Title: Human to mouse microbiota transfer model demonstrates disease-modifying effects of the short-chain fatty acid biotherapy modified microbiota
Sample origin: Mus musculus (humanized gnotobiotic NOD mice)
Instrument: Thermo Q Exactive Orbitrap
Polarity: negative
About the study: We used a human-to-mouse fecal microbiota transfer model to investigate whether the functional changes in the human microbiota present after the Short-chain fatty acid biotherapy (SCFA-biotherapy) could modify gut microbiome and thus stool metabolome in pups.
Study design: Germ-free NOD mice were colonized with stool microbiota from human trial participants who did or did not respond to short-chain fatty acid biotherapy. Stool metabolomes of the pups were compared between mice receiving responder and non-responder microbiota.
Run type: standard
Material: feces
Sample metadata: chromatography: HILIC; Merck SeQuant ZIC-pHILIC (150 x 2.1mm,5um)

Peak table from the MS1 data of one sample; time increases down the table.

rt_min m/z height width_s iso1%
14.00 701.748 4.0e4 41 -
14.00 286.922 3.3e4 40 -
14.00 802.735 3.1e4 31 -
14.01 329.883 4.0e4 45 -
14.01 312.393 3.8e4 80 -
14.01 252.893 3.2e4 11 -
14.01 752.735 3.2e4 4 -
14.03 165.041 6.5e4 19 -
14.03 670.753 3.5e4 15 -
14.03 860.694 3.5e4 10 -
14.03 441.864 3.0e4 17 -
14.03 368.383 3.0e4 23 -
14.05 381.867 4.1e4 53 -
14.05 403.857 3.1e4 10 -
14.06 584.793 6.6e4 167 -
14.06 676.751 4.1e4 28 -
14.08 244.067 3.9e4 10 -
14.08 292.912 3.4e4 29 -
14.09 603.771 6.4e4 25 -
14.09 568.830 3.9e4 9 -
14.09 426.840 3.8e4 50 -
14.09 665.774 3.8e4 20 -
14.09 754.731 3.4e4 21 -
14.11 709.735 4.7e4 16 -
14.11 740.730 4.5e4 43 -
14.11 100.996 3.4e4 37 -
14.11 693.765 3.0e4 10 -
14.13 478.831 8.7e4 81 -
14.13 203.055 3.8e4 16 -
14.13 289.388 3.7e4 20 -
14.13 431.866 3.4e4 25 -
14.13 396.851 3.1e4 9 -
14.16 743.738 3.9e4 30 -
14.16 100.979 3.9e4 17 -
14.17 517.802 7.7e4 65 -
14.17 217.048 6.2e4 14 -
14.17 623.768 6.0e4 30 -
14.17 521.810 3.3e4 5 -
14.17 574.792 3.2e4 55 -
14.19 96.977 1.2e5 264 -
14.19 698.741 4.6e4 29 -
14.19 762.715 4.2e4 46 -
14.19 415.349 3.0e4 7 -
14.20 386.866 8.5e4 222 -
14.20 508.802 6.0e4 40 -
14.20 100.992 4.4e4 27 -
14.20 618.801 3.0e4 17 -
14.22 542.803 6.3e4 45 -
14.22 614.766 3.2e4 18 -
14.22 888.676 3.1e4 10 -
14.24 556.802 5.3e4 7 -
14.24 768.725 3.9e4 22 -
14.25 280.904 4.8e4 65 -
14.25 645.759 3.5e4 45 -
14.27 368.871 1.2e5 330 -
14.27 796.716 3.9e4 12 -
14.27 785.723 3.1e4 10 -
14.28 634.765 4.7e4 25 -
14.28 428.859 3.1e4 5 -
14.30 528.800 6.1e4 68 -
14.30 595.785 4.7e4 59 -
14.30 592.777 4.5e4 44 -
14.30 667.748 3.4e4 44 -
14.32 425.842 1.2e5 99 -
14.32 706.728 4.6e4 57 -
14.32 292.897 3.6e4 31 -
14.33 497.806 7.7e4 69 -
14.33 556.808 5.7e4 13 -
14.33 752.735 3.5e4 12 -
14.35 687.748 3.4e4 55 -
14.35 395.352 3.4e4 68 -
14.38 570.785 6.6e4 8 -
14.38 720.728 3.7e4 27 -
14.38 640.778 3.7e4 14 -
14.38 100.978 3.5e4 6 -
14.38 296.884 3.3e4 25 -
14.39 91.040 3.0e4 32 -
14.41 405.846 1.2e5 135 -
14.41 812.689 3.5e4 16 -
14.43 156.007 3.7e4 15 -
14.43 466.816 3.7e4 16 -
14.43 486.813 3.7e4 59 -
14.43 946.655 3.4e4 64 -
14.44 459.839 5.7e4 25 -
14.44 676.756 4.2e4 14 -
14.44 173.045 3.6e4 94 -
14.44 740.728 3.5e4 9 -
14.44 596.821 3.1e4 10 -
14.44 858.696 3.0e4 18 -
14.46 468.828 4.3e4 32 -
14.46 728.716 4.1e4 25 -
14.46 381.085 4.0e4 39 -
14.46 100.978 3.3e4 14 -
14.46 408.830 3.3e4 42 -
14.47 246.898 9.2e4 31 -
14.47 512.823 4.8e4 42 -
14.47 342.370 3.4e4 54 -
14.47 248.895 3.2e4 30 -
14.49 444.825 4.3e4 49 -
14.49 514.795 4.2e4 33 -
